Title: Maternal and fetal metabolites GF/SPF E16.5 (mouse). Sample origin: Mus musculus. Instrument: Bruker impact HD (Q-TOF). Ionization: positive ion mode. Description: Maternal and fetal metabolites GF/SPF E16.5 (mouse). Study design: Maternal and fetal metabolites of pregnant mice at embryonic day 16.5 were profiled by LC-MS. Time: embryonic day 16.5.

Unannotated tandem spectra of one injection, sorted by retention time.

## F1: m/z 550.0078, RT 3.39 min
92.9444 8
115.9551 22
228.9096 9
250.9158 8
256.9667 7
293.0955 7
296.0503 9
302.0416 10
352.7445 8
444.9076 7
526.5059 9
526.9974 100
527.5057 29
531.5126 26
534.0253 9
537.5050 21
537.8422 8
540.4861 10

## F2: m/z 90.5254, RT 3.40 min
77.9987 18
79.0172 21
82.9965 18
87.0025 100
88.0039 10
88.0251 8

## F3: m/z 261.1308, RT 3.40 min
98.9763 34
131.0001 7
151.9839 10
158.0131 22
158.9962 33
160.0470 9
176.9224 6
177.0052 27
194.0226 9
195.0169 32
212.0644 6
218.0343 17
219.0257 17
237.0337 15
239.0455 6
240.0285 6
241.0051 9
261.1296 100

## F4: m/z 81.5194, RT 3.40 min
75.0091 8
79.0171 100

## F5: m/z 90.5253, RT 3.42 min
75.9950 7
77.9979 52
78.9967 7
82.9679 8
87.0034 100
88.0059 9

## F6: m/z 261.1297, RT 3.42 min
98.9742 19
140.9806 5
142.0054 4
146.9957 6
158.0060 10
158.9960 39
160.0013 8
164.9353 5
176.9297 6
177.0048 21
195.0107 8
201.1172 6
219.0131 6
237.0104 5
238.0161 4
251.1085 4
259.1192 5
261.1311 100

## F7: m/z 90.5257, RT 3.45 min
77.9962 9
78.0756 4
78.9977 8
87.0035 100
88.0203 7

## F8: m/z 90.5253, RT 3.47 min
77.9975 29
78.9960 6
87.0026 100
88.0026 7
88.0232 20

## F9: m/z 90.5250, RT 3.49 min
77.9991 13
79.0154 26
86.9762 7
87.0025 100
88.0207 17

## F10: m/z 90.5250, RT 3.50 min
77.9990 54
79.0184 6
79.1040 6
82.9955 6
87.0028 100
88.0226 7

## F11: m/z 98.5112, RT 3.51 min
86.5048 29
86.9920 38
87.5040 47
96.0073 100
98.5117 72

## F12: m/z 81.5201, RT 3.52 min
79.0181 100

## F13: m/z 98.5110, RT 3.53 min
87.0021 100
96.0074 18

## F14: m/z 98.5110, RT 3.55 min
87.0034 100
96.0088 42

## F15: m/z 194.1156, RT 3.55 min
80.9465 10
98.9747 8
99.9856 6
109.9881 7
113.9308 5
125.9697 7
128.9871 9
135.0440 38
140.9905 8
142.9611 6
152.9492 7
153.9761 25
154.9880 10
164.0237 6
173.9851 7
182.0095 6
182.9133 5
194.1194 100

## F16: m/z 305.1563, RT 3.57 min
81.0915 6
86.0986 8
117.0944 4
131.0033 6
136.0954 4
187.0344 8
192.0759 4
205.8699 6
208.0085 4
223.1172 6
249.1500 9
256.9673 7
279.1147 5
283.9177 6
285.9048 7
297.9579 6
303.1336 9
305.1559 100

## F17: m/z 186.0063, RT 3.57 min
83.0825 13
84.9602 21
98.9750 93
107.0827 15
112.0740 13
133.0503 18
139.0409 12
140.0005 32
143.9968 19
144.0246 14
144.9810 13
145.0071 15
146.0289 14
149.0630 14
158.0136 30
159.0113 11
163.0163 100
164.0291 33

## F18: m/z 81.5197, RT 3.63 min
79.0183 100

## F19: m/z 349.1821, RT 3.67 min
114.0029 9
120.0800 8
136.0496 6
142.0206 7
164.0504 7
175.9601 11
197.0059 7
199.0642 9
223.0919 8
253.0460 7
264.9323 6
270.8914 6
282.8890 6
290.7875 7
306.9445 7
307.2545 7
346.0885 10
349.1833 100

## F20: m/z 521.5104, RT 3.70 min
136.0622 14
177.0296 9
219.1353 9
247.9370 9
252.8735 8
384.6815 8
403.3898 9
405.0508 11
409.2261 10
460.9348 9
480.8745 10
498.4359 14
498.4915 100
499.0072 28
500.4843 9
500.9895 12
507.4954 57
510.0057 13

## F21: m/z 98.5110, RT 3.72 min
81.9296 9
81.9626 20
87.0032 100
88.9514 14

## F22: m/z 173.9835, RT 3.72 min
83.0248 26
120.0269 23
128.9836 17
130.9956 19
131.9289 86
131.9806 16
133.9251 100
142.9517 70
149.9383 26
150.0206 26
150.9723 35
154.9320 17
155.9425 18
155.9748 58
157.9881 18
159.0188 23
167.9486 26
168.0722 23

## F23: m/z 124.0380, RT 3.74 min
110.9743 3
113.9625 11
122.0156 4
124.0385 100

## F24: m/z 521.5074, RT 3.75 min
111.9762 8
227.9547 8
229.9158 10
255.0285 8
261.9478 9
402.4859 8
421.1284 8
424.4622 7
434.9825 8
442.7740 10
455.9484 8
478.0544 7
493.9166 10
498.4904 100
498.9639 8
498.9977 24
507.4965 60
510.0111 12

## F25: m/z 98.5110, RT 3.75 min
87.0029 39
89.5048 38
96.0084 21
98.5107 100

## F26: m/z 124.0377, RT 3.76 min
96.0498 3
99.9432 3
113.9626 11
115.9429 3
124.0391 100

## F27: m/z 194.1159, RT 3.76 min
79.0519 4
80.0092 5
98.9821 8
127.0050 5
127.9495 6
128.0005 9
135.0413 11
153.9728 9
166.1183 7
171.9913 6
177.0010 7
194.1175 100

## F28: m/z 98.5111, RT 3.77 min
77.0002 20
77.9961 12
86.0070 27
87.0039 100
88.0071 28

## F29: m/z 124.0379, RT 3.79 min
78.0340 6
80.0116 5
96.9941 3
106.0328 7
113.9628 18
115.9429 4
124.0375 100

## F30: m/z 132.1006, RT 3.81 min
75.0121 7
86.0972 100
90.9016 6
113.9611 5
120.0226 10
132.1017 24

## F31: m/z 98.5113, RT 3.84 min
77.0005 67
77.9995 47
86.0050 100
87.0017 55

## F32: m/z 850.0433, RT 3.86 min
150.0629 9
299.9249 19
303.0862 9
413.1277 8
431.9492 9
432.9393 8
471.9834 12
472.9322 9
494.2548 8
543.9484 21
582.9954 9
648.8700 9
675.9831 17
760.6444 10
807.9969 100
808.9893 14
809.0363 9
850.0349 52

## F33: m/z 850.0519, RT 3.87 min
127.0834 8
153.9787 8
185.9572 11
215.9683 8
318.0563 9
329.9311 8
359.9395 9
373.8582 10
401.1188 12
473.8322 11
649.9776 9
675.9830 22
700.5041 9
710.7667 10
807.9963 100
808.9882 12
809.4857 10
810.8160 9

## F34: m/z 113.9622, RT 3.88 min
90.9463 11
91.9471 5
96.0858 5
99.0020 2
104.0145 8
113.9627 100

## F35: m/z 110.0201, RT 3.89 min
77.9985 62
78.8893 6
86.0062 53
87.0032 100
90.0097 21
95.0110 18
99.0137 22
99.9477 11
110.0187 14

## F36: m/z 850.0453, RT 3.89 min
140.0708 7
175.9883 12
237.1082 7
264.9882 6
335.9669 9
468.2460 7
542.7551 6
543.9486 6
563.9701 9
591.5016 7
653.7820 6
660.1241 7
675.9774 27
706.9547 7
808.0012 100
808.8723 6
808.9996 22
850.0464 46

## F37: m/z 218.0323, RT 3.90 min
114.9452 29
116.9855 40
130.0461 38
131.9174 29
157.0868 35
158.9950 65
175.9392 33
176.0247 35
177.0059 100
182.0871 37
183.1245 51
191.0195 27
192.9320 38
194.9463 33
198.9857 38
199.0317 48
212.8810 41

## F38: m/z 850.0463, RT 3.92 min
274.9515 7
344.9350 7
348.9694 20
436.1297 7
440.9288 9
460.6561 9
480.7833 7
501.0292 7
523.9470 11
541.2415 8
598.7793 9
675.9808 10
683.3656 9
769.8130 8
803.9753 9
808.0014 100
808.9913 26
850.0548 27

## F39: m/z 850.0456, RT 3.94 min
127.0925 10
210.9163 7
257.9973 7
320.9223 7
359.9473 8
366.0123 7
431.9095 9
449.2194 8
562.4019 10
565.9550 8
580.9749 9
651.2007 9
675.9859 11
788.7509 11
807.9135 7
807.9974 100
809.0090 36
850.0439 35

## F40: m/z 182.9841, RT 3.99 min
97.9687 29
113.9651 18
130.9855 11
138.0067 19
138.9698 13
139.9624 14
141.9564 83
142.9553 17
142.9818 11
145.0115 12
149.0542 12
159.0106 14
159.9691 100
160.0359 11
161.0370 16
163.0497 14
164.9813 18
165.0056 12

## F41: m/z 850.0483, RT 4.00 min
176.9675 8
204.0872 8
293.1435 8
409.9521 8
493.6992 6
563.9621 8
589.7958 7
605.8607 8
607.9221 14
620.0312 7
654.6609 7
675.9716 7
710.8055 8
727.6352 8
736.8843 9
808.0026 100
809.0121 28
850.0470 46

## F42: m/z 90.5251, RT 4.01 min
77.9983 49
79.0180 15
82.9955 14
87.0029 100

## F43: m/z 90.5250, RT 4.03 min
77.9983 66
79.0246 9
82.9952 7
87.0033 100
88.0043 6
88.0240 18

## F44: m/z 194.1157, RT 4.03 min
89.0573 11
131.0032 8
135.0439 40
151.9989 8
153.0103 9
153.9766 16
169.9192 8
169.9915 10
171.9815 8
174.9516 9
177.1071 8
182.0750 7
183.0075 10
194.1158 100

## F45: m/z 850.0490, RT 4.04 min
244.1298 10
244.8209 7
282.9146 8
317.9402 7
357.9444 7
359.9487 6
434.8141 6
586.8582 7
675.9882 19
680.8381 8
689.8553 7
690.6825 8
693.9922 20
747.9650 8
808.0077 100
808.9976 23
810.0298 9
850.0538 48

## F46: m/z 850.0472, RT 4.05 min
135.0070 11
164.9592 10
204.9748 8
221.0531 9
234.0797 11
245.9366 7
476.9469 10
563.9664 10
593.9022 9
609.9556 13
634.3328 9
675.9608 12
763.8761 7
787.0681 12
808.0028 100
808.9911 8
810.0065 10
850.0527 39

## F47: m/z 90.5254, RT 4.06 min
77.9969 23
79.0145 17
79.0763 7
87.0031 100
88.0045 5
88.0215 17
89.0144 10

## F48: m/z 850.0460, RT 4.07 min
84.0403 8
206.9666 9
245.9364 11
247.9301 8
250.0891 8
346.1251 9
364.1068 8
472.9493 9
526.3073 9
544.0151 8
563.9924 8
617.3610 8
631.6570 9
662.9052 9
807.9285 16
808.0020 100
808.9993 21
850.0443 47

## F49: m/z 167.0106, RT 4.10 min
84.9572 100
102.9651 9
121.0982 10
123.0565 12
124.0900 12
125.9830 66
133.0525 22
135.9836 6
143.0317 6
145.0604 8
149.0561 10
150.0656 10
167.0093 6

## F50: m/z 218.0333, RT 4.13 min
98.9747 71
106.0654 39
135.0895 29
136.9237 41
144.9918 29
147.0886 36
157.9695 24
158.9925 100
176.9495 52
177.0040 95
191.9960 24
194.0061 40
194.9442 24
194.9916 43
195.0146 35
195.9785 44
212.9853 25
213.0164 24

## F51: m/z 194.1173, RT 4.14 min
89.0601 13
107.0451 8
110.9745 8
117.9925 11
127.9603 6
131.0840 11
133.0849 8
135.0447 44
136.0369 9
149.1005 7
151.9948 11
152.9315 6
171.9885 13
173.0671 7
177.1099 12
182.0670 8
186.9901 10
194.1144 100

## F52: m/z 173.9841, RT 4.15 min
109.0978 30
113.9392 28
119.0907 28
127.9743 29
130.9979 39
131.9265 91
132.9563 100
133.0661 40
133.9271 88
142.9495 47
146.0315 34
149.9398 45
149.9599 26
150.0163 30
153.0230 47
155.9703 83
156.9860 28
167.9494 47

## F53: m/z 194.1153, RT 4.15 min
135.0431 10
140.9603 7
150.9339 6
151.9269 9
152.9381 12
153.0075 8
153.9767 7
158.0621 12
166.9611 6
170.0223 9
171.9858 6
172.0434 5
174.9790 11
176.9438 6
194.1161 100

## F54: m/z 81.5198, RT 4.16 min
76.5112 7
79.0174 100

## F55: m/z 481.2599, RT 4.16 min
191.1877 8
201.0690 8
214.0101 5
234.8671 5
235.9332 5
284.0501 10
307.1210 5
317.1724 5
326.9509 7
368.0931 7
377.2072 6
386.9246 6
395.4639 10
397.9802 9
403.8755 7
459.0629 6
468.2430 6
481.2634 100

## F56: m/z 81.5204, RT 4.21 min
76.5148 18
79.0174 100

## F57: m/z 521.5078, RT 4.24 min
229.9163 12
339.9539 7
438.3680 9
444.9034 7
451.2673 8
455.0801 8
455.9738 8
494.6931 8
498.4223 7
498.4911 100
498.9961 41
499.4927 10
503.2587 8
507.4885 31
507.9962 20
509.9993 19
519.0063 8
519.1759 7

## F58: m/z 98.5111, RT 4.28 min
77.9983 100
82.0151 43
82.9953 68
87.0032 78
90.9460 36
96.0080 57

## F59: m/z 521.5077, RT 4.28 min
89.0580 26
133.0848 18
187.9479 11
247.9299 19
325.3074 14
339.1639 16
386.4765 20
408.0689 13
442.4885 17
489.4903 16
497.1916 12
498.4215 12
498.4914 84
498.9920 19
503.3038 23
507.4979 100
516.5142 11
519.0174 17

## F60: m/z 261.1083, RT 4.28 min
98.9727 38
116.9878 13
139.1088 18
139.9981 31
158.0108 11
158.9954 34
167.9372 17
176.0207 17
177.0182 20
193.1562 11
195.0095 16
196.9861 20
204.0200 14
214.9775 16
218.9570 16
238.9318 16
257.9796 11
261.1115 100

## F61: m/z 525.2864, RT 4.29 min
141.0356 10
194.9209 13
217.0720 11
279.1145 11
323.0373 12
339.9707 13
345.0334 12
354.4291 13
385.1103 13
392.6898 15
419.0988 10
426.6966 16
441.4244 14
482.9721 13
498.9939 36
517.9880 11
522.9290 11
525.2855 100

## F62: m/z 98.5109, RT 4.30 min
77.9993 29
81.0029 24
87.0025 100
90.9445 11
95.0292 25
97.0088 22

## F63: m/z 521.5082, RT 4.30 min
89.0578 21
133.0787 13
136.0605 14
212.9846 13
285.0704 13
322.9897 13
353.1863 13
371.8838 18
395.4873 21
412.8844 23
451.4831 14
454.9274 15
470.9525 13
489.4771 14
498.4914 100
503.3076 16
507.4973 45
509.9978 14

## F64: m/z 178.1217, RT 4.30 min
95.0852 10
98.9723 4
117.0707 9
119.0421 10
127.0049 10
131.0003 5
131.0851 8
135.0054 11
135.0762 8
136.9273 13
140.9992 10
155.9992 8
159.0023 6
159.0768 10
171.0551 7
176.0136 6
178.1204 100

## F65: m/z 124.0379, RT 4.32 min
78.0344 5
80.0475 11
113.9644 6
124.0384 100

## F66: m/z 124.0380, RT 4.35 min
81.9338 2
90.9472 2
99.9500 3
100.9408 1
102.9898 3
103.0154 2
105.0433 1
113.9616 4
115.9444 1
124.0384 100

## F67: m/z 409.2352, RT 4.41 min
86.0961 14
110.0662 11
120.0808 13
129.0967 9
132.0545 6
184.0648 7
230.0220 6
245.1208 8
251.1468 5
323.1847 6
342.6806 9
352.0123 7
354.0551 8
359.2416 6
367.0041 7
392.0691 6
398.9914 6
409.2362 100

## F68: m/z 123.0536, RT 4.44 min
79.0510 2
80.0466 7
99.9470 5
105.0340 1
112.9712 3
113.9623 15
119.0166 4
123.0534 100

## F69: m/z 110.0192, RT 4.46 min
77.9951 23
82.9956 19
86.0010 18
87.0028 100
89.0161 23
96.0076 16
96.9956 21
99.0090 17
103.0288 23
106.8997 12

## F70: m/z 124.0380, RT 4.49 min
80.0509 8
97.9915 3
100.9409 3
113.9658 10
122.0190 2
124.0379 100

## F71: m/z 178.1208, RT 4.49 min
98.9740 14
115.9968 6
119.0463 15
136.9306 6
143.0886 5
154.0374 6
158.9932 5
161.1016 5
163.1361 5
167.0564 6
172.0028 4
178.1216 100

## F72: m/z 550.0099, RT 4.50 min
95.0115 7
113.9683 8
115.9585 19
133.9641 7
185.1340 7
269.0471 8
369.9825 7
386.4771 9
395.4824 7
424.4762 9
444.8483 9
519.4977 16
526.5035 14
526.8411 8
526.9981 100
527.4891 21
531.5049 27
532.5129 13

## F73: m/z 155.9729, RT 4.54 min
74.9276 6
98.9764 10
100.9862 6
111.9785 14
115.9572 5
116.9862 8
126.0436 8
131.9733 5
132.9570 28
142.9532 23
143.9556 8
150.9673 9
155.9719 100

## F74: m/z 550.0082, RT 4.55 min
115.9592 32
116.9630 15
166.0319 13
229.9084 11
238.9561 11
297.3537 18
341.9286 12
355.1219 15
405.3880 12
446.4819 11
513.0643 11
526.5007 51
526.9378 13
526.9890 100
527.4933 20
527.9730 15
531.4972 22
548.4946 13
